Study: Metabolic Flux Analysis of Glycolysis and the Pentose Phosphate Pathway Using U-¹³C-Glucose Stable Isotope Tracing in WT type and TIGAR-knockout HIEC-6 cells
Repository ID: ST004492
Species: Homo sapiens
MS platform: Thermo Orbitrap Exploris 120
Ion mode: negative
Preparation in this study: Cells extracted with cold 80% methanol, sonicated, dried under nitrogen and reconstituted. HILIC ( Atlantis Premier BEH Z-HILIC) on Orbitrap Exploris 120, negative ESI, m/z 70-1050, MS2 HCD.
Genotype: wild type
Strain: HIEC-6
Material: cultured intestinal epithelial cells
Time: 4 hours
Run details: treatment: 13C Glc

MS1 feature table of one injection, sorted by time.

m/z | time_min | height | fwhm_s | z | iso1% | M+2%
662.3653 | 0.54 | 2.3e5 | 4 | 1 | 41 | -
285.2072 | 0.54 | 2.3e5 | 4 | - | - | -
191.1078 | 0.54 | 2.2e5 | 2 | - | - | -
225.1107 | 0.54 | 1.8e5 | 1 | - | - | -
638.2767 | 0.54 | 1.7e5 | 4 | - | - | -
289.1657 | 0.54 | 1.6e5 | 2 | - | - | -
640.2926 | 0.54 | 1.6e5 | 4 | 1 | 51 | -
129.0557 | 0.54 | 1.6e5 | 15 | - | - | -
508.3409 | 0.54 | 6.5e5 | 4 | 1 | 35 | -
270.2075 | 0.54 | 5.7e5 | 2 | 1 | 13 | -
201.1496 | 0.54 | 2.6e5 | 2 | - | - | -
273.1343 | 0.54 | 2.5e5 | 2 | - | - | -
556.3165 | 0.54 | 2.3e5 | 3 | - | - | -
527.2610 | 0.54 | 2.0e5 | 5 | - | - | -
538.3514 | 0.54 | 1.7e5 | 4 | - | - | -
297.1344 | 0.55 | 1.3e6 | 2 | 1 | 13 | -
136.8917 | 0.55 | 1.2e6 | 3 | - | - | -
602.3465 | 0.55 | 1.1e6 | 4 | 1 | 36 | -
626.3463 | 0.55 | 1.0e6 | 4 | 1 | 35 | -
125.0972 | 0.55 | 8.4e5 | 1 | - | - | -
555.2727 | 0.55 | 7.7e5 | 4 | 1 | 30 | -
628.3624 | 0.55 | 7.6e5 | 4 | 1 | 37 | -
329.2334 | 0.55 | 6.9e5 | 2 | 1 | 20 | -
73.0295 | 0.55 | 4.2e5 | 9 | - | - | -
155.1078 | 0.55 | 3.0e5 | 2 | - | - | -
664.3813 | 0.55 | 2.9e5 | 4 | 1 | 38 | -
565.3625 | 0.55 | 2.6e5 | 4 | 1 | 33 | -
558.3336 | 0.55 | 2.4e5 | 3 | 1 | 39 | -
557.3204 | 0.55 | 2.3e5 | 3 | - | - | -
887.5535 | 0.55 | 1.9e5 | 5 | - | - | -
568.3988 | 0.55 | 1.7e5 | 2 | - | - | -
531.2724 | 0.55 | 1.7e5 | 3 | 1 | 42 | -
201.1132 | 0.55 | 1.3e6 | 1 | - | - | -
199.1340 | 0.55 | 9.6e5 | 2 | 1 | 14 | -
568.3622 | 0.55 | 6.9e5 | 3 | 1 | 32 | -
506.3251 | 0.55 | 6.8e5 | 3 | 1 | 27 | -
604.3625 | 0.55 | 5.7e5 | 4 | 1 | 34 | -
324.2181 | 0.55 | 4.6e5 | 2 | 1 | 17 | -
537.3312 | 0.55 | 4.5e5 | 2 | 1 | 33 | -
480.2732 | 0.55 | 4.4e5 | 4 | 1 | 28 | -
